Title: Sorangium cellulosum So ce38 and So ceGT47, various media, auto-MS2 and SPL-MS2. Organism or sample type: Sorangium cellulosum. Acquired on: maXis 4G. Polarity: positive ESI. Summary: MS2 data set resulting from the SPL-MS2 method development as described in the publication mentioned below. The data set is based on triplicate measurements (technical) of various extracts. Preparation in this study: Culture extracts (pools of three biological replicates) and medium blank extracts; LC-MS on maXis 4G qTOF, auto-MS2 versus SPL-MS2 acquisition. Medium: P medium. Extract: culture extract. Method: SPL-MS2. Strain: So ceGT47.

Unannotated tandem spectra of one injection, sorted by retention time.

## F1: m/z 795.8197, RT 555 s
Peak: 293.132 / 999
Peak: 236.111 / 965
Peak: 398.173 / 247
Peak: 294.134 / 210
Peak: 380.163 / 178
Peak: 237.114 / 159
Peak: 295.127 / 85
Peak: 238.108 / 57
Peak: 399.176 / 54
Peak: 381.166 / 32
Peak: 254.121 / 31

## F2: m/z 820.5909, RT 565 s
Peak: 583.242 / 999
Peak: 307.147 / 837
Peak: 250.126 / 677
Peak: 277.103 / 611
Peak: 584.246 / 403
Peak: 308.151 / 200
Peak: 396.196 / 164
Peak: 378.185 / 113
Peak: 295.113 / 96
Peak: 514.186 / 94
Peak: 522.226 / 86
Peak: 601.248 / 84
Peak: 251.130 / 81
Peak: 188.058 / 74
Peak: 278.108 / 67
Peak: 397.199 / 65
Peak: 575.949 / 65
Peak: 779.475 / 62

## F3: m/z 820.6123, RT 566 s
Peak: 307.147 / 999
Peak: 583.242 / 653
Peak: 277.102 / 524
Peak: 250.126 / 477
Peak: 584.245 / 236
Peak: 308.150 / 207
Peak: 396.194 / 196
Peak: 251.128 / 150
Peak: 378.186 / 145
Peak: 295.113 / 123
Peak: 585.245 / 114
Peak: 522.226 / 113
Peak: 601.250 / 101
Peak: 397.196 / 79
Peak: 747.398 / 66
Peak: 309.147 / 65
Peak: 514.185 / 65
Peak: 669.103 / 60

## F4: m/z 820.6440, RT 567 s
Peak: 307.147 / 999
Peak: 250.126 / 693
Peak: 277.103 / 539
Peak: 583.240 / 529
Peak: 584.246 / 296
Peak: 396.192 / 280
Peak: 308.150 / 251
Peak: 378.183 / 180
Peak: 251.131 / 151
Peak: 585.240 / 139
Peak: 309.147 / 104
Peak: 770.420 / 97
Peak: 522.226 / 84
Peak: 601.252 / 84
Peak: 295.115 / 76
Peak: 789.177 / 76
Peak: 278.107 / 73
Peak: 703.368 / 71

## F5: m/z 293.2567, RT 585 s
Peak: 236.111 / 999
Peak: 237.114 / 138
Peak: 265.138 / 95
Peak: 238.106 / 58
Peak: 152.017 / 50

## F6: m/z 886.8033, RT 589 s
Peak: 293.131 / 999
Peak: 382.178 / 593
Peak: 236.111 / 548
Peak: 294.136 / 137
Peak: 237.111 / 111
Peak: 383.181 / 86
Peak: 295.126 / 79
Peak: 254.120 / 66
Peak: 724.410 / 55
Peak: 384.183 / 43

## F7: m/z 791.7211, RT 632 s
Peak: 250.125 / 999
Peak: 307.147 / 887
Peak: 396.192 / 424
Peak: 251.130 / 193
Peak: 308.150 / 184
Peak: 259.118 / 152
Peak: 155.070 / 105
Peak: 397.198 / 84
Peak: 252.119 / 64
Peak: 268.137 / 58
Peak: 387.322 / 56
Peak: 191.093 / 54
Peak: 345.152 / 52
Peak: 663.364 / 52
Peak: 398.195 / 48

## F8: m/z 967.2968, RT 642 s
Peak: 474.322 / 999
Peak: 456.311 / 552
Peak: 475.325 / 301
Peak: 457.314 / 170
Peak: 438.300 / 121
Peak: 476.327 / 51
Peak: 360.216 / 34
Peak: 378.227 / 32
Peak: 458.316 / 30
Peak: 439.296 / 29
Peak: 332.221 / 23
Peak: 420.289 / 23

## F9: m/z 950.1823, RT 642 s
Peak: 474.321 / 999
Peak: 456.310 / 469
Peak: 475.324 / 356
Peak: 457.298 / 174
Peak: 211.170 / 108
Peak: 458.298 / 71
Peak: 193.159 / 65
Peak: 287.164 / 63
Peak: 439.285 / 62
Peak: 438.301 / 61
Peak: 476.328 / 59
Peak: 444.309 / 55
Peak: 932.599 / 45
Peak: 440.287 / 40
Peak: 931.595 / 40
Peak: 462.320 / 37
Peak: 247.135 / 36
Peak: 347.234 / 34

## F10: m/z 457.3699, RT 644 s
Peak: 438.301 / 999
Peak: 439.288 / 357
Peak: 368.292 / 323
Peak: 209.133 / 281
Peak: 327.196 / 281
Peak: 287.166 / 261
Peak: 420.289 / 258
Peak: 421.271 / 258
Peak: 213.163 / 254
Peak: 309.179 / 234
Peak: 211.147 / 211
Peak: 249.166 / 211
Peak: 185.134 / 204
Peak: 360.215 / 204
Peak: 187.146 / 196

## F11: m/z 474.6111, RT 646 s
Peak: 456.310 / 999
Peak: 438.299 / 688
Peak: 360.217 / 486
Peak: 332.221 / 452
Peak: 457.314 / 391
Peak: 368.295 / 310
Peak: 394.310 / 309
Peak: 439.303 / 184
Peak: 224.128 / 160
Peak: 378.228 / 146
Peak: 187.149 / 142
Peak: 420.289 / 140
Peak: 342.206 / 139
Peak: 206.117 / 131
Peak: 333.226 / 124
Peak: 209.133 / 121
Peak: 197.133 / 119
Peak: 314.210 / 116

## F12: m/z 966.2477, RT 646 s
Peak: 474.322 / 999
Peak: 456.311 / 662
Peak: 475.324 / 320
Peak: 457.314 / 191
Peak: 438.299 / 147
Peak: 476.326 / 65
Peak: 439.300 / 49
Peak: 378.227 / 41
Peak: 360.216 / 41
Peak: 368.295 / 32
Peak: 332.221 / 30
Peak: 420.289 / 28
Peak: 458.317 / 27
Peak: 394.310 / 26
Peak: 350.232 / 21
Peak: 224.128 / 21
Peak: 287.164 / 20

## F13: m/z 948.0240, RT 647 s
Peak: 474.321 / 999
Peak: 456.311 / 512
Peak: 475.323 / 383
Peak: 457.314 / 180
Peak: 438.300 / 90
Peak: 476.322 / 75
Peak: 439.289 / 69
Peak: 378.222 / 68
Peak: 394.314 / 55
Peak: 513.284 / 55
Peak: 342.207 / 53
Peak: 368.290 / 52
Peak: 384.151 / 50
Peak: 440.288 / 40
Peak: 350.231 / 39
Peak: 209.153 / 38

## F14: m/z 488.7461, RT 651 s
Peak: 470.325 / 999
Peak: 146.083 / 462
Peak: 382.311 / 360
Peak: 392.243 / 332
Peak: 471.329 / 302
Peak: 227.238 / 271
Peak: 346.238 / 238
Peak: 452.313 / 218
Peak: 364.247 / 202
Peak: 374.233 / 195
Peak: 207.137 / 121
Peak: 325.180 / 119
Peak: 188.091 / 115
Peak: 216.120 / 108
Peak: 256.156 / 107
Peak: 233.157 / 101
Peak: 286.215 / 100
Peak: 197.131 / 97

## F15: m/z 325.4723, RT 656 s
Peak: 308.295 / 999
Peak: 236.111 / 177
Peak: 309.297 / 177
Peak: 237.221 / 54
Peak: 266.249 / 33
Peak: 249.151 / 31
Peak: 219.211 / 24
Peak: 237.113 / 24
Peak: 310.302 / 20

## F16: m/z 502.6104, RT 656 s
Peak: 160.097 / 999
Peak: 378.263 / 419
Peak: 406.257 / 369
Peak: 379.265 / 163
Peak: 202.107 / 161
Peak: 484.340 / 160
Peak: 308.294 / 145
Peak: 172.097 / 132
Peak: 161.099 / 131
Peak: 407.259 / 130
Peak: 270.170 / 100
Peak: 336.215 / 93
Peak: 350.231 / 90
Peak: 187.148 / 75
Peak: 485.343 / 74
Peak: 205.158 / 68
Peak: 215.144 / 68
Peak: 271.175 / 64

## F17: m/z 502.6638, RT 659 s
Peak: 160.097 / 999
Peak: 378.263 / 493
Peak: 406.258 / 350
Peak: 202.107 / 214
Peak: 484.341 / 189
Peak: 379.266 / 165
Peak: 270.170 / 115
Peak: 485.344 / 93
Peak: 161.101 / 83
Peak: 187.148 / 83
Peak: 201.164 / 63
Peak: 360.252 / 55
Peak: 407.262 / 54
Peak: 388.248 / 53
Peak: 172.097 / 50
Peak: 336.218 / 49
Peak: 173.133 / 47
Peak: 325.321 / 47

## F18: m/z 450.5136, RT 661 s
Peak: 309.242 / 999
Peak: 310.246 / 230
Peak: 278.248 / 137
Peak: 279.251 / 46
Peak: 235.205 / 41
Peak: 216.063 / 26
Peak: 311.250 / 25
Peak: 278.202 / 23

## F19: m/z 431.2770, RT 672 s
Peak: 211.150 / 999
Peak: 229.161 / 970
Peak: 413.266 / 811
Peak: 191.142 / 767
Peak: 309.185 / 753

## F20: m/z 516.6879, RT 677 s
Peak: 343.191 / 999
Peak: 273.148 / 838
Peak: 199.148 / 805
Peak: 187.149 / 714
Peak: 419.203 / 642
Peak: 233.154 / 622
Peak: 213.163 / 601
Peak: 207.101 / 591
Peak: 163.112 / 561
Peak: 245.117 / 538
Peak: 201.163 / 530
Peak: 159.116 / 510
Peak: 175.149 / 505
Peak: 227.144 / 487
Peak: 203.179 / 484
Peak: 439.281 / 484
Peak: 157.101 / 469
Peak: 197.133 / 461

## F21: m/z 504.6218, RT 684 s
Peak: 160.097 / 999
Peak: 486.355 / 548
Peak: 426.263 / 236
Peak: 459.307 / 219
Peak: 350.230 / 200
Peak: 436.354 / 173
Peak: 439.454 / 171
Peak: 270.169 / 163
Peak: 441.301 / 163
Peak: 203.181 / 158
Peak: 487.359 / 156
Peak: 171.118 / 154
Peak: 161.100 / 136
Peak: 157.049 / 134
Peak: 217.158 / 134
Peak: 345.105 / 132
Peak: 349.306 / 132
Peak: 159.119 / 124

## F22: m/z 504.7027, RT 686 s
Peak: 160.097 / 999
Peak: 486.358 / 444
Peak: 202.107 / 177
Peak: 270.169 / 162
Peak: 350.232 / 155
Peak: 225.162 / 117
Peak: 459.311 / 112
Peak: 310.199 / 111
Peak: 157.051 / 101
Peak: 211.149 / 96
Peak: 213.162 / 90
Peak: 308.188 / 83
Peak: 378.267 / 80
Peak: 177.162 / 77
Peak: 442.301 / 77
Peak: 163.114 / 76
Peak: 398.341 / 73
Peak: 177.130 / 70

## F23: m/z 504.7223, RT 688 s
Peak: 160.097 / 999
Peak: 486.356 / 477
Peak: 350.227 / 224
Peak: 195.173 / 166
Peak: 175.147 / 160
Peak: 487.363 / 158
Peak: 202.106 / 156
Peak: 161.101 / 155
Peak: 313.252 / 139
Peak: 324.216 / 139
Peak: 424.357 / 133
Peak: 270.168 / 118
Peak: 441.303 / 114
Peak: 460.311 / 114
Peak: 211.146 / 110
Peak: 225.163 / 108
Peak: 199.149 / 106
Peak: 336.214 / 104

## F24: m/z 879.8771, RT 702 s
Peak: 299.258 / 999
Peak: 440.276 / 320
Peak: 300.260 / 165
Peak: 441.279 / 78
Peak: 518.382 / 73
Peak: 442.282 / 34
Peak: 301.265 / 31
Peak: 519.386 / 21

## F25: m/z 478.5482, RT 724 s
Peak: 337.273 / 999
Peak: 338.276 / 313
Peak: 440.276 / 132
Peak: 306.277 / 71
Peak: 339.278 / 70
Peak: 441.279 / 63
Peak: 263.236 / 55
Peak: 175.148 / 32
Peak: 307.279 / 27
Peak: 270.113 / 21
Peak: 203.182 / 20

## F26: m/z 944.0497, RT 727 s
Peak: 325.273 / 999
Peak: 337.273 / 399
Peak: 466.290 / 277
Peak: 326.276 / 212
Peak: 478.291 / 129
Peak: 338.275 / 100
Peak: 467.294 / 79
Peak: 327.279 / 60
Peak: 479.291 / 35
Peak: 339.281 / 23
Peak: 468.294 / 23
Peak: 294.276 / 22
Peak: 455.187 / 20

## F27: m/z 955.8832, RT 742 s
Peak: 478.292 / 999
Peak: 337.273 / 536
Peak: 479.294 / 280
Peak: 460.280 / 166
Peak: 338.276 / 134
Peak: 461.286 / 52
Peak: 480.299 / 51
Peak: 325.272 / 45
Peak: 466.290 / 43
Peak: 417.239 / 39
Peak: 306.279 / 33
Peak: 943.583 / 32
Peak: 339.279 / 32
Peak: 467.292 / 26
Peak: 418.242 / 22

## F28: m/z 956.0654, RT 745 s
Peak: 478.292 / 999
Peak: 337.272 / 571
Peak: 479.295 / 311
Peak: 460.279 / 221
Peak: 338.276 / 128
Peak: 306.279 / 78
Peak: 461.284 / 69
Peak: 654.346 / 66
Peak: 250.125 / 61
Peak: 466.290 / 58
Peak: 480.293 / 57
Peak: 614.351 / 47
Peak: 216.062 / 41
Peak: 325.270 / 38
Peak: 263.234 / 33
Peak: 578.323 / 29
Peak: 322.328 / 27
Peak: 596.331 / 27

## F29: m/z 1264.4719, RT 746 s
Peak: 614.351 / 999
Peak: 596.340 / 656
Peak: 615.354 / 384
Peak: 597.343 / 250
Peak: 616.353 / 119
Peak: 578.328 / 85
Peak: 598.342 / 69
Peak: 460.214 / 36
Peak: 579.331 / 33
Peak: 250.126 / 33
Peak: 617.353 / 22
Peak: 560.317 / 21
Peak: 278.120 / 21

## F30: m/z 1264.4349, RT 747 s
Peak: 614.351 / 999
Peak: 596.340 / 614
Peak: 615.354 / 361
Peak: 597.342 / 238
Peak: 616.353 / 99
Peak: 578.328 / 92
Peak: 598.342 / 75
Peak: 250.126 / 51
Peak: 579.330 / 40
Peak: 460.213 / 37
Peak: 560.318 / 29
Peak: 278.120 / 28
Peak: 617.351 / 23

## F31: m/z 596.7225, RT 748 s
Peak: 250.126 / 999
Peak: 578.328 / 861
Peak: 372.200 / 620
Peak: 278.120 / 580
Peak: 354.188 / 413
Peak: 579.327 / 322
Peak: 414.210 / 277
Peak: 560.320 / 224
Peak: 251.129 / 195
Peak: 442.201 / 186
Peak: 444.212 / 178
Peak: 460.222 / 171
Peak: 266.123 / 167
Peak: 356.187 / 165
Peak: 561.319 / 133
Peak: 296.132 / 127
Peak: 267.125 / 125
Peak: 461.208 / 125

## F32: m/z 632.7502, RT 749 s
Peak: 250.126 / 999
Peak: 596.339 / 370
Peak: 614.349 / 305
Peak: 278.120 / 262
Peak: 578.328 / 220
Peak: 460.214 / 180
Peak: 251.129 / 135
Peak: 354.187 / 134
Peak: 615.352 / 131
Peak: 597.342 / 119
Peak: 372.198 / 110
Peak: 442.203 / 107
Peak: 579.331 / 78
Peak: 268.136 / 68
Peak: 560.318 / 64
Peak: 461.216 / 60
Peak: 396.198 / 60
Peak: 414.209 / 57

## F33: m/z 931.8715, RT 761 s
Peak: 466.291 / 999
Peak: 325.273 / 623
Peak: 467.294 / 315
Peak: 448.281 / 261
Peak: 326.275 / 196
Peak: 468.298 / 83
Peak: 449.282 / 59
Peak: 405.239 / 53
Peak: 327.278 / 40
Peak: 294.278 / 37
Peak: 450.291 / 37
Peak: 216.064 / 25
Peak: 312.333 / 22
Peak: 295.280 / 21

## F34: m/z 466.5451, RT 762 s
Peak: 325.273 / 999
Peak: 326.276 / 253
Peak: 294.278 / 130
Peak: 299.257 / 39
Peak: 327.280 / 38
Peak: 251.237 / 35
Peak: 295.283 / 33

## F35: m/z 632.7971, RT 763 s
Peak: 250.126 / 999
Peak: 614.348 / 390
Peak: 596.338 / 346
Peak: 578.329 / 327
Peak: 278.120 / 297
Peak: 460.214 / 233
Peak: 615.352 / 168
Peak: 354.186 / 165
Peak: 597.341 / 143
Peak: 251.129 / 135
Peak: 266.120 / 130
Peak: 579.332 / 125
Peak: 372.198 / 113
Peak: 442.203 / 97
Peak: 560.317 / 87
Peak: 461.217 / 86
Peak: 396.198 / 76
Peak: 268.135 / 70

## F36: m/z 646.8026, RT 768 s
Peak: 250.126 / 999
Peak: 610.354 / 411
Peak: 628.364 / 318
Peak: 592.344 / 316
Peak: 278.120 / 198
Peak: 611.356 / 186
Peak: 474.230 / 181
Peak: 251.129 / 149
Peak: 386.214 / 132
Peak: 629.366 / 120
Peak: 428.223 / 110
Peak: 456.219 / 107
Peak: 368.204 / 93
Peak: 593.347 / 90
Peak: 574.333 / 88
Peak: 410.213 / 81
Peak: 268.135 / 81
Peak: 266.120 / 81

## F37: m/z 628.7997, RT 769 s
Peak: 250.125 / 999
Peak: 610.354 / 304
Peak: 592.342 / 275
Peak: 474.228 / 261
Peak: 611.356 / 211
Peak: 386.213 / 162
Peak: 278.120 / 154
Peak: 251.127 / 153
Peak: 456.217 / 153
Peak: 428.223 / 131
Peak: 268.136 / 121
Peak: 593.344 / 120
Peak: 574.334 / 99
Peak: 368.202 / 81
Peak: 446.235 / 81
Peak: 410.214 / 78
Peak: 398.211 / 78
Peak: 266.120 / 77

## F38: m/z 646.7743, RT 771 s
Peak: 250.126 / 999
Peak: 610.354 / 403
Peak: 628.365 / 299
Peak: 592.343 / 242
Peak: 474.230 / 200
Peak: 611.357 / 188
Peak: 278.120 / 158
Peak: 251.129 / 157
Peak: 629.368 / 125
Peak: 410.213 / 117
Peak: 593.346 / 110
Peak: 368.203 / 106
Peak: 456.218 / 103
Peak: 386.213 / 92
Peak: 268.136 / 88
Peak: 428.224 / 87
Peak: 574.333 / 78
Peak: 475.232 / 72

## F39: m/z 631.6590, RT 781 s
Peak: 250.126 / 999
Peak: 454.295 / 207
Peak: 596.336 / 169
Peak: 278.119 / 155
Peak: 222.095 / 149
Peak: 614.349 / 148
Peak: 354.185 / 127
Peak: 442.202 / 119
Peak: 443.209 / 107
Peak: 251.130 / 103
Peak: 320.132 / 102
Peak: 578.328 / 99
Peak: 615.349 / 99
Peak: 628.366 / 90
Peak: 483.267 / 86
Peak: 268.141 / 83
Peak: 597.346 / 78
Peak: 352.170 / 76

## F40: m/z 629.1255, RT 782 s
Peak: 250.125 / 999
Peak: 278.122 / 323
Peak: 264.141 / 286
Peak: 614.349 / 258
Peak: 596.338 / 244
Peak: 442.202 / 160
Peak: 292.135 / 154
Peak: 354.186 / 150
Peak: 460.214 / 146
Peak: 578.325 / 143
Peak: 610.356 / 135
Peak: 560.319 / 129
Peak: 248.110 / 126
Peak: 251.128 / 121
Peak: 372.199 / 116
Peak: 454.237 / 111
Peak: 222.096 / 106
Peak: 592.344 / 96

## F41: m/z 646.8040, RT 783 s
Peak: 264.141 / 999
Peak: 610.353 / 443
Peak: 628.363 / 334
Peak: 592.342 / 284
Peak: 292.136 / 270
Peak: 474.227 / 225
Peak: 611.357 / 217
Peak: 629.368 / 200
Peak: 456.218 / 172
Peak: 265.143 / 149
Peak: 250.126 / 138
Peak: 386.214 / 137
Peak: 593.345 / 136
Peak: 428.223 / 124
Peak: 574.332 / 115
Peak: 368.203 / 105
Peak: 475.232 / 102
Peak: 282.152 / 86

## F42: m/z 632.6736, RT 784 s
Peak: 250.126 / 999
Peak: 278.120 / 275
Peak: 442.202 / 183
Peak: 222.095 / 178
Peak: 614.347 / 158
Peak: 251.128 / 123
Peak: 578.331 / 117
Peak: 615.351 / 91
Peak: 354.186 / 89
Peak: 443.210 / 88
Peak: 596.338 / 87
Peak: 597.339 / 83
Peak: 372.200 / 81
Peak: 460.213 / 78
Peak: 424.192 / 77
Peak: 396.196 / 69
Peak: 355.194 / 68
Peak: 264.141 / 67

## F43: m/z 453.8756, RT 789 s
Peak: 282.279 / 999
Peak: 299.258 / 210
Peak: 283.280 / 168
Peak: 300.258 / 56
Peak: 232.098 / 32
Peak: 243.233 / 32
Peak: 228.123 / 28

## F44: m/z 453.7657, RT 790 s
Peak: 282.279 / 999
Peak: 299.258 / 308
Peak: 283.280 / 196
Peak: 300.260 / 133
Peak: 356.185 / 67
Peak: 282.241 / 44

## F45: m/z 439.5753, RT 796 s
Peak: 223.148 / 999
Peak: 353.210 / 912
Peak: 237.163 / 910
Peak: 211.147 / 789
Peak: 249.162 / 775
Peak: 239.180 / 766
Peak: 185.133 / 743
Peak: 197.132 / 743
Peak: 209.133 / 695
Peak: 421.271 / 686
Peak: 173.133 / 633
Peak: 293.226 / 597
Peak: 183.117 / 551
Peak: 195.117 / 544
Peak: 214.169 / 535
Peak: 213.163 / 528
Peak: 225.163 / 508
Peak: 187.147 / 503

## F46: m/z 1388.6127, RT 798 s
Peak: 457.292 / 999
Peak: 439.282 / 940
Peak: 913.580 / 479
Peak: 895.567 / 438
Peak: 440.285 / 396
Peak: 458.296 / 392
Peak: 914.585 / 341
Peak: 193.157 / 331
Peak: 421.272 / 295
Peak: 932.596 / 253
Peak: 931.589 / 237
Peak: 343.189 / 236
Peak: 455.276 / 169
Peak: 475.301 / 160
Peak: 1369.879 / 157
Peak: 231.174 / 156
Peak: 259.206 / 154
Peak: 929.567 / 148

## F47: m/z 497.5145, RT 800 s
Peak: 325.272 / 999
Peak: 326.277 / 219
Peak: 401.192 / 207
Peak: 480.304 / 93
Peak: 402.193 / 69
Peak: 327.280 / 42
Peak: 365.243 / 35
Peak: 247.055 / 34
Peak: 481.312 / 30
Peak: 399.177 / 27
Peak: 457.200 / 26

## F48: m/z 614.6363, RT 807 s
Peak: 320.255 / 999
Peak: 250.125 / 741
Peak: 596.340 / 557
Peak: 460.215 / 320
Peak: 442.202 / 263
Peak: 268.136 / 263
Peak: 597.341 / 204
Peak: 321.259 / 175
Peak: 278.121 / 171
Peak: 578.327 / 166
Peak: 443.205 / 92
Peak: 461.217 / 91
Peak: 251.128 / 85
Peak: 598.345 / 65
Peak: 400.191 / 62
Peak: 252.125 / 61
Peak: 579.337 / 60
Peak: 372.196 / 59

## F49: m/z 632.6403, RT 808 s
Peak: 250.126 / 999
Peak: 596.339 / 537
Peak: 460.214 / 400
Peak: 614.349 / 260
Peak: 268.136 / 216
Peak: 442.204 / 208
Peak: 597.342 / 197
Peak: 278.121 / 190
Peak: 251.129 / 169
Peak: 578.328 / 144
Peak: 461.217 / 114
Peak: 615.351 / 114
Peak: 579.332 / 73
Peak: 443.206 / 65
Peak: 266.121 / 64
Peak: 598.342 / 59
Peak: 372.197 / 51
Peak: 296.131 / 49

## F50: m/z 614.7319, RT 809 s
Peak: 250.125 / 999
Peak: 596.339 / 744
Peak: 460.214 / 495
Peak: 597.342 / 290
Peak: 268.136 / 285
Peak: 442.203 / 251
Peak: 278.121 / 218
Peak: 251.129 / 155
Peak: 461.216 / 143
Peak: 578.327 / 136
Peak: 598.340 / 93
Peak: 443.206 / 79
Peak: 560.319 / 68
Peak: 296.130 / 67
Peak: 266.120 / 64
Peak: 252.123 / 57
Peak: 372.198 / 57
Peak: 414.208 / 55

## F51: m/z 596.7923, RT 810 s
Peak: 460.215 / 999
Peak: 250.125 / 872
Peak: 578.328 / 507
Peak: 461.218 / 378
Peak: 442.203 / 296
Peak: 278.121 / 287
Peak: 251.130 / 178
Peak: 268.136 / 176
Peak: 443.208 / 160
Peak: 579.331 / 149
Peak: 414.207 / 135
Peak: 560.319 / 133
Peak: 561.319 / 114
Peak: 372.196 / 96
Peak: 252.118 / 90
Peak: 430.204 / 87
Peak: 275.178 / 81
Peak: 279.123 / 76

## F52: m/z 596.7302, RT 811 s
Peak: 250.126 / 999
Peak: 460.211 / 229
Peak: 442.206 / 189
Peak: 251.128 / 179
Peak: 266.121 / 173
Peak: 278.120 / 161
Peak: 578.327 / 153
Peak: 268.136 / 109
Peak: 461.215 / 109
Peak: 293.189 / 105

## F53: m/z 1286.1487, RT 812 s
Peak: 654.342 / 999
Peak: 655.344 / 368
Peak: 614.348 / 110
Peak: 656.344 / 110
Peak: 651.333 / 85
Peak: 651.832 / 78
Peak: 688.278 / 63
Peak: 968.007 / 61
Peak: 596.338 / 57
Peak: 615.351 / 50
Peak: 652.330 / 50
Peak: 967.513 / 46
Peak: 653.327 / 37
Peak: 968.516 / 34
Peak: 460.210 / 28
Peak: 657.351 / 28
Peak: 250.123 / 25
Peak: 652.836 / 24

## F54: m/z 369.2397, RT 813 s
Peak: 229.161 / 999
Peak: 221.155 / 961
Peak: 209.129 / 887
Peak: 259.092 / 812
Peak: 199.113 / 799
Peak: 201.129 / 712
Peak: 369.243 / 662
Peak: 223.148 / 649

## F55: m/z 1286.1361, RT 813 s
Peak: 654.341 / 999
Peak: 655.345 / 542
Peak: 656.343 / 256
Peak: 614.349 / 55
Peak: 657.342 / 52
Peak: 652.328 / 52
Peak: 653.320 / 46
Peak: 616.359 / 43
Peak: 615.352 / 37
Peak: 624.375 / 36
Peak: 597.339 / 31
Peak: 596.341 / 30

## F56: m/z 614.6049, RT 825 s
Peak: 250.126 / 999
Peak: 444.218 / 404
Peak: 426.208 / 358
Peak: 462.230 / 238
Peak: 596.339 / 202
Peak: 598.353 / 174
Peak: 278.120 / 165
Peak: 408.199 / 132
Peak: 427.212 / 130
Peak: 460.212 / 127
Peak: 251.130 / 116
Peak: 398.213 / 114
Peak: 445.222 / 108
Peak: 222.093 / 100
Peak: 458.198 / 93
Peak: 562.335 / 91
Peak: 442.206 / 89
Peak: 544.321 / 87

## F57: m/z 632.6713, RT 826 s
Peak: 250.125 / 999
Peak: 596.339 / 652
Peak: 614.349 / 394
Peak: 460.214 / 390
Peak: 268.136 / 283
Peak: 442.203 / 219
Peak: 278.122 / 174
Peak: 251.130 / 171
Peak: 597.341 / 139
Peak: 615.351 / 138
Peak: 578.327 / 134
Peak: 598.339 / 123
Peak: 461.218 / 105
Peak: 269.139 / 97
Peak: 311.198 / 89
Peak: 252.121 / 87
Peak: 616.352 / 83
Peak: 579.332 / 81

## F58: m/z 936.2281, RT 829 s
Peak: 195.175 / 999
Peak: 441.298 / 875
Peak: 917.612 / 756
Peak: 459.310 / 606
Peak: 899.599 / 554
Peak: 918.616 / 499
Peak: 261.222 / 451
Peak: 460.310 / 367
Peak: 423.287 / 319
Peak: 900.604 / 307
Peak: 442.302 / 298
Peak: 167.143 / 297
Peak: 225.112 / 264
Peak: 882.591 / 261
Peak: 881.593 / 238
Peak: 207.173 / 213
Peak: 287.163 / 208
Peak: 305.176 / 207

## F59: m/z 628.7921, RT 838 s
Peak: 250.125 / 999
Peak: 610.354 / 887
Peak: 474.228 / 487
Peak: 611.358 / 437
Peak: 268.136 / 293
Peak: 592.343 / 212
Peak: 456.218 / 196
Peak: 612.357 / 164
Peak: 278.119 / 148
Peak: 251.128 / 143
Peak: 475.234 / 125
Peak: 428.222 / 92
Peak: 473.288 / 91
Peak: 267.128 / 88
Peak: 269.140 / 87
Peak: 457.222 / 82
Peak: 252.121 / 81
Peak: 266.118 / 80

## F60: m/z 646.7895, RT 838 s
Peak: 250.126 / 999
Peak: 610.354 / 575
Peak: 474.229 / 434
Peak: 628.365 / 385
Peak: 611.357 / 231
Peak: 456.218 / 197
Peak: 268.136 / 178
Peak: 629.366 / 170
Peak: 251.129 / 154
Peak: 592.342 / 148
Peak: 278.120 / 137
Peak: 475.233 / 118
Peak: 593.349 / 91
Peak: 612.361 / 90
Peak: 457.222 / 78
Peak: 266.121 / 77
Peak: 264.142 / 67
Peak: 269.138 / 59

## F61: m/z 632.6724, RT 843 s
Peak: 250.126 / 999
Peak: 596.340 / 466
Peak: 578.327 / 387
Peak: 278.120 / 291
Peak: 597.342 / 273
Peak: 442.203 / 248
Peak: 579.332 / 212
Peak: 268.136 / 207
Peak: 560.319 / 194
Peak: 372.200 / 165
Peak: 251.128 / 152
Peak: 266.120 / 151
Peak: 400.195 / 138
Peak: 354.187 / 127
Peak: 384.197 / 119
Peak: 460.212 / 113
Peak: 580.337 / 106
Peak: 614.351 / 104

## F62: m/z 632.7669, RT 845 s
Peak: 250.126 / 999
Peak: 596.339 / 696
Peak: 578.329 / 425
Peak: 597.342 / 285
Peak: 278.120 / 284
Peak: 579.331 / 197
Peak: 372.198 / 196
Peak: 460.214 / 162
Peak: 560.318 / 160
Peak: 266.121 / 157
Peak: 251.129 / 150
Peak: 354.188 / 149
Peak: 442.204 / 108
Peak: 268.136 / 103
Peak: 430.203 / 100
Peak: 400.193 / 97
Peak: 598.342 / 86
Peak: 561.320 / 78

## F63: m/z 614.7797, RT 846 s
Peak: 250.125 / 999
Peak: 596.338 / 860
Peak: 578.328 / 637
Peak: 597.344 / 317
Peak: 579.328 / 316
Peak: 372.198 / 304
Peak: 430.201 / 206
Peak: 278.119 / 205
Peak: 354.187 / 205
Peak: 251.128 / 172
Peak: 560.320 / 169
Peak: 460.215 / 159
Peak: 400.191 / 154
Peak: 266.121 / 149
Peak: 442.201 / 143
Peak: 296.132 / 138
Peak: 461.213 / 131
Peak: 268.136 / 127

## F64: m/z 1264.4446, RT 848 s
Peak: 596.340 / 999
Peak: 614.350 / 658
Peak: 597.342 / 441
Peak: 615.353 / 272
Peak: 632.360 / 160
Peak: 578.328 / 134
Peak: 598.340 / 129
Peak: 616.351 / 86
Peak: 633.363 / 50
Peak: 560.317 / 42
Peak: 579.331 / 42
Peak: 599.343 / 28
Peak: 250.126 / 25
Peak: 278.121 / 24
Peak: 617.352 / 23

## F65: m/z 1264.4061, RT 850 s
Peak: 596.339 / 999
Peak: 614.349 / 614
Peak: 597.341 / 373
Peak: 632.361 / 349
Peak: 615.352 / 289
Peak: 633.361 / 120
Peak: 1134.653 / 106
Peak: 616.349 / 97
Peak: 598.341 / 71
Peak: 578.327 / 66
Peak: 1135.654 / 61
Peak: 634.362 / 59
Peak: 1129.651 / 51
Peak: 1128.638 / 47
Peak: 1136.664 / 42
Peak: 560.314 / 38
Peak: 1221.999 / 33
Peak: 617.353 / 30

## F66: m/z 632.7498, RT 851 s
Peak: 250.126 / 999
Peak: 596.338 / 778
Peak: 578.327 / 573
Peak: 597.341 / 350
Peak: 278.121 / 309
Peak: 560.317 / 261
Peak: 372.199 / 248
Peak: 579.331 / 234
Peak: 460.213 / 224
Peak: 354.188 / 201
Peak: 442.203 / 156
Peak: 251.129 / 141
Peak: 266.120 / 141
Peak: 268.136 / 138
Peak: 614.348 / 132
Peak: 598.340 / 129
Peak: 430.203 / 123
Peak: 370.182 / 100

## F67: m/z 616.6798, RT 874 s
Peak: 444.219 / 999
Peak: 250.126 / 901
Peak: 598.355 / 644
Peak: 426.208 / 395
Peak: 445.222 / 330
Peak: 268.136 / 259
Peak: 580.344 / 230
Peak: 599.357 / 219
Peak: 278.120 / 211
Peak: 251.129 / 155
Peak: 266.121 / 103
Peak: 427.212 / 103
Peak: 562.331 / 103
Peak: 372.198 / 100
Peak: 581.346 / 93
Peak: 600.356 / 82
Peak: 296.131 / 71
Peak: 544.322 / 63

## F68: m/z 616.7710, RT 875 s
Peak: 444.220 / 999
Peak: 250.126 / 802
Peak: 598.355 / 612
Peak: 426.209 / 377
Peak: 445.222 / 270
Peak: 599.357 / 251
Peak: 268.136 / 226
Peak: 580.343 / 183
Peak: 278.120 / 148
Peak: 251.129 / 145
Peak: 427.211 / 103
Peak: 266.120 / 100
Peak: 296.130 / 88
Peak: 562.333 / 85
Peak: 581.346 / 78
Peak: 372.198 / 72
Peak: 600.354 / 66
Peak: 446.221 / 57

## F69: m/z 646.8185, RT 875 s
Peak: 250.126 / 999
Peak: 610.354 / 816
Peak: 592.343 / 554
Peak: 611.357 / 381
Peak: 386.212 / 288
Peak: 444.220 / 259
Peak: 593.347 / 259
Peak: 574.333 / 199
Peak: 368.203 / 193
Peak: 266.120 / 188
Peak: 598.356 / 188
Peak: 456.218 / 182
Peak: 384.199 / 180
Peak: 278.120 / 171
Peak: 251.129 / 157
Peak: 474.228 / 152
Peak: 268.135 / 150
Peak: 414.208 / 145

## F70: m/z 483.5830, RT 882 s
Peak: 387.212 / 999
Peak: 313.273 / 386
Peak: 388.217 / 283
Peak: 421.307 / 105
Peak: 314.278 / 89
Peak: 389.220 / 72
Peak: 275.125 / 45
Peak: 387.302 / 33

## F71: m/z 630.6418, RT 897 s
Peak: 458.234 / 999
Peak: 250.126 / 998
Peak: 612.369 / 876
Peak: 613.373 / 573
Peak: 440.225 / 499
Peak: 268.136 / 337
Peak: 594.360 / 329
Peak: 459.237 / 291
Peak: 278.120 / 178
Peak: 614.373 / 149
Peak: 576.348 / 145
Peak: 441.229 / 126
Peak: 251.129 / 107
Peak: 266.121 / 106
Peak: 372.197 / 105
Peak: 386.212 / 101
Peak: 460.233 / 98
Peak: 595.363 / 96

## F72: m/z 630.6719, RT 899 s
Peak: 612.370 / 999
Peak: 458.235 / 841
Peak: 250.126 / 791
Peak: 440.223 / 386
Peak: 613.371 / 357
Peak: 459.236 / 257
Peak: 268.136 / 243
Peak: 594.359 / 242
Peak: 386.214 / 155
Peak: 441.229 / 130
Peak: 278.118 / 115
Peak: 266.119 / 107
Peak: 576.346 / 107
Peak: 595.362 / 104
Peak: 251.130 / 100
Peak: 460.235 / 87
Peak: 320.132 / 78
Peak: 422.212 / 78

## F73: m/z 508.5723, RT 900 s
Peak: 367.319 / 999
Peak: 368.323 / 327
Peak: 336.324 / 247
Peak: 337.328 / 82
Peak: 369.327 / 59
Peak: 443.311 / 35

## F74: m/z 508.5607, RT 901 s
Peak: 367.320 / 999
Peak: 368.323 / 352
Peak: 336.325 / 158
Peak: 337.329 / 59
Peak: 369.326 / 52
Peak: 216.061 / 33
Peak: 326.302 / 26
Peak: 198.052 / 25
